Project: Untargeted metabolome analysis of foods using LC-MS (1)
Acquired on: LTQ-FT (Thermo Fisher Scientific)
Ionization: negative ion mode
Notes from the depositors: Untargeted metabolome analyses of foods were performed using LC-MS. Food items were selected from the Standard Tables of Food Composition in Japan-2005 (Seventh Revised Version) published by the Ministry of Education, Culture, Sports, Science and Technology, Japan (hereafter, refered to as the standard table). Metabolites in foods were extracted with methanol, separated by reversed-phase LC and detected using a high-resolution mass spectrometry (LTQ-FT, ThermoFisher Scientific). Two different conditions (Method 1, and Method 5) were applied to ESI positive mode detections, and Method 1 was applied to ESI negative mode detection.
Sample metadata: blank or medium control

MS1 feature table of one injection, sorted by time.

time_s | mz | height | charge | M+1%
4933 | 227.165 | 5.6e2 | - | -
4933 | 252.075 | 4.8e2 | - | -
4936 | 407.265 | 1.6e3 | - | -
4936 | 552.460 | 1.0e3 | - | -
4936 | 565.612 | 8.2e2 | - | -
4936 | 521.095 | 6.6e2 | - | -
4936 | 518.965 | 6.2e2 | - | -
4936 | 840.409 | 5.9e2 | - | -
4938 | 424.974 | 9.7e2 | - | -
4938 | 311.169 | 5.6e2 | - | -
4941 | 690.572 | 1.3e3 | - | -
4941 | 394.617 | 9.6e2 | - | -
4941 | 638.073 | 7.2e2 | - | -
4944 | 424.958 | 9.0e2 | - | -
4944 | 450.789 | 6.9e2 | - | -
4944 | 443.242 | 5.4e2 | - | -
4947 | 460.386 | 6.5e2 | - | -
4947 | 227.165 | 6.5e2 | - | -
4950 | 789.225 | 1.1e3 | - | -
4950 | 598.107 | 6.2e2 | - | -
4950 | 339.200 | 5.9e2 | - | -
4950 | 257.212 | 4.8e2 | - | -
4952 | 424.964 | 1.2e3 | - | -
4955 | 421.263 | 2.1e3 | - | -
4955 | 331.249 | 2.0e3 | - | -
4955 | 371.226 | 1.5e3 | - | -
4955 | 285.207 | 1.1e3 | - | -
4955 | 392.977 | 7.3e2 | - | -
4955 | 309.207 | 4.9e2 | - | -
4958 | 341.252 | 1.3e3 | - | -
4958 | 243.196 | 8.8e2 | - | -
4958 | 355.231 | 7.7e2 | - | -
4958 | 405.268 | 6.7e2 | - | -
4961 | 403.216 | 6.0e2 | - | -
4964 | 475.213 | 1.1e3 | - | -
4964 | 273.207 | 5.8e2 | - | -
4970 | 605.445 | 7.6e2 | - | -
4970 | 335.205 | 6.3e2 | - | -
4972 | 613.860 | 1.2e3 | - | -
4972 | 502.244 | 7.3e2 | - | -
4972 | 230.184 | 6.7e2 | - | -
4975 | 1348.942 | 1.4e3 | - | -
4975 | 394.624 | 9.3e2 | - | -
4975 | 424.980 | 8.9e2 | - | -
4975 | 407.247 | 4.6e2 | - | -
4978 | 271.228 | 1.4e3 | - | -
4978 | 518.093 | 9.0e2 | - | -
4978 | 345.228 | 8.1e2 | - | -
4978 | 340.239 | 6.3e2 | - | -
4978 | 325.184 | 5.9e2 | - | -
4978 | 444.227 | 5.9e2 | - | -
4981 | 613.849 | 1.4e3 | - | -
4981 | 460.391 | 8.2e2 | - | -
4981 | 517.597 | 6.6e2 | - | -
4981 | 314.242 | 5.8e2 | - | -
4984 | 285.029 | 7.1e2 | - | -
4984 | 243.197 | 7.1e2 | - | -
4984 | 373.242 | 6.6e2 | - | -
4984 | 431.241 | 6.3e2 | - | -
4984 | 477.211 | 6.1e2 | - | -
4984 | 265.217 | 5.1e2 | - | -
4986 | 453.271 | 1.6e3 | - | -
4986 | 461.234 | 8.9e2 | - | -
4986 | 315.254 | 8.1e2 | - | -
4986 | 460.381 | 6.7e2 | - | -
4989 | 313.238 | 2.2e3 | - | -
4989 | 255.197 | 1.6e3 | - | -
4989 | 329.233 | 1.4e3 | - | -
4989 | 325.220 | 1.0e3 | - | -
4989 | 445.221 | 7.6e2 | - | -
4992 | 358.250 | 9.4e2 | - | -
4992 | 295.228 | 7.2e2 | - | -
4992 | 355.195 | 5.3e2 | - | -
4995 | 331.249 | 1.6e3 | - | -
4995 | 403.252 | 1.6e3 | - | -
4995 | 552.445 | 1.1e3 | - | -
4995 | 467.232 | 1.0e3 | - | -
4995 | 339.200 | 7.1e2 | - | -
4995 | 313.220 | 6.3e2 | - | -
4995 | 1266.986 | 5.6e2 | - | -
4998 | 613.843 | 1.3e3 | - | -
4998 | 1109.805 | 9.1e2 | - | -
4998 | 241.181 | 8.5e2 | - | -
5000 | 273.207 | 8.3e2 | - | -
5000 | 876.388 | 6.5e2 | - | -
5000 | 357.210 | 5.7e2 | - | -
5000 | 430.247 | 5.3e2 | - | -
5000 | 197.191 | 4.9e2 | - | -
5003 | 340.239 | 1.1e3 | - | -
5003 | 327.218 | 1.0e3 | - | -
5003 | 1365.975 | 8.3e2 | - | -
5003 | 429.134 | 7.3e2 | - | -
5003 | 489.193 | 6.2e2 | - | -
5003 | 325.184 | 5.0e2 | - | -
5006 | 331.249 | 1.7e3 | - | -
5006 | 358.250 | 1.0e3 | - | -
5009 | 252.075 | 4.7e2 | - | -
5012 | 359.262 | 1.2e3 | - | -
5015 | 443.224 | 2.0e3 | - | -
5015 | 311.223 | 2.0e3 | - | -
5015 | 299.259 | 1.5e3 | - | -
5015 | 347.244 | 1.2e3 | - | -
5015 | 345.228 | 7.7e2 | - | -
5015 | 355.231 | 7.6e2 | - | -
5015 | 613.850 | 6.9e2 | - | -
5018 | 475.213 | 1.8e3 | - | -
5018 | 358.250 | 1.2e3 | - | -
5018 | 243.197 | 1.2e3 | - | -
5018 | 341.252 | 1.0e3 | - | -
5018 | 309.207 | 4.8e2 | - | -
5023 | 339.200 | 8.4e2 | - | -
5023 | 321.225 | 6.1e2 | - | -
5023 | 477.211 | 5.2e2 | - | -
5026 | 527.077 | 6.8e2 | - | -
5029 | 532.130 | 6.8e2 | - | -
5029 | 609.540 | 6.5e2 | - | -
5032 | 490.129 | 1.2e3 | - | -
5032 | 570.162 | 9.6e2 | - | -
5032 | 492.127 | 8.6e2 | - | -
5032 | 520.089 | 8.2e2 | - | -
5032 | 394.600 | 7.2e2 | - | -
5032 | 596.110 | 6.1e2 | - | -
5035 | 830.416 | 1.0e3 | - | -
5035 | 558.588 | 7.7e2 | - | -
5035 | 804.505 | 7.7e2 | - | -
5037 | 297.244 | 6.7e2 | - | -
5037 | 425.213 | 6.0e2 | - | -
5040 | 375.257 | 1.8e3 | 1 | 26
5040 | 371.226 | 1.8e3 | - | -
5040 | 453.271 | 1.7e3 | - | -
5040 | 354.218 | 7.0e2 | - | -
5040 | 424.952 | 5.9e2 | - | -
5040 | 958.414 | 4.5e2 | - | -
5043 | 397.255 | 7.7e2 | - | -
5043 | 341.215 | 6.8e2 | - | -
5046 | 373.241 | 6.4e2 | - | -
5049 | 429.244 | 1.4e3 | - | -
5049 | 285.207 | 5.4e2 | - | -
5052 | 435.242 | 1.0e3 | - | -
5052 | 340.239 | 9.3e2 | - | -
5052 | 424.969 | 8.7e2 | - | -
5052 | 223.207 | 6.9e2 | - | -
5052 | 502.232 | 5.4e2 | - | -
5052 | 253.254 | 5.2e2 | - | -
5054 | 359.262 | 1.3e3 | - | -
5054 | 255.197 | 1.2e3 | - | -
5054 | 439.219 | 1.2e3 | - | -
5054 | 394.614 | 9.7e2 | - | -
5054 | 241.181 | 9.3e2 | - | -
5054 | 457.203 | 8.0e2 | - | -
5054 | 443.242 | 7.4e2 | - | -
5057 | 341.252 | 1.2e3 | - | -
5057 | 1109.851 | 1.1e3 | - | -
5057 | 285.029 | 6.0e2 | - | -
5060 | 431.241 | 6.8e2 | - | -
5060 | 520.968 | 6.7e2 | - | -
5063 | 273.207 | 5.4e2 | - | -
5066 | 424.958 | 1.2e3 | - | -
5066 | 271.228 | 1.1e3 | - | -
5066 | 502.221 | 9.0e2 | - | -
5066 | 303.217 | 6.1e2 | - | -
5066 | 620.145 | 5.4e2 | - | -
5069 | 355.231 | 7.0e2 | - | -
5069 | 312.226 | 4.9e2 | - | -
5071 | 425.240 | 8.1e2 | - | -
5071 | 854.450 | 5.0e2 | - | -
5074 | 794.476 | 1.7e3 | - | -
5074 | 804.504 | 1.7e3 | - | -
5074 | 424.961 | 1.6e3 | - | -
5074 | 518.094 | 1.4e3 | - | -
5074 | 394.607 | 1.3e3 | - | -
5074 | 1381.067 | 1.2e3 | - | -
5074 | 565.609 | 1.2e3 | - | -
5074 | 794.439 | 1.1e3 | - | -
5074 | 502.226 | 1.0e3 | - | -
5074 | 519.964 | 9.7e2 | - | -
5074 | 527.077 | 9.4e2 | - | -
5074 | 517.597 | 9.0e2 | - | -
5074 | 460.374 | 9.0e2 | - | -
5074 | 449.382 | 8.1e2 | - | -
5074 | 1104.866 | 7.3e2 | - | -
5077 | 690.554 | 1.9e3 | - | -
5077 | 552.444 | 1.5e3 | - | -
5077 | 789.199 | 1.3e3 | - | -
5077 | 1109.883 | 1.2e3 | - | -
5079 | 243.196 | 1.3e3 | - | -
5079 | 538.096 | 1.1e3 | - | -
5079 | 575.070 | 9.4e2 | - | -
5079 | 638.072 | 6.2e2 | - | -
5082 | 313.238 | 2.2e3 | - | -
5082 | 371.226 | 1.5e3 | - | -
5085 | 394.603 | 9.1e2 | - | -
5085 | 1065.996 | 7.7e2 | - | -
5085 | 311.169 | 6.9e2 | - | -
5088 | 331.249 | 1.6e3 | - | -
5088 | 596.110 | 1.1e3 | - | -
5088 | 467.232 | 1.0e3 | - | -
5088 | 804.433 | 5.0e2 | - | -
5091 | 295.228 | 9.5e2 | - | -
5091 | 325.185 | 5.3e2 | - | -
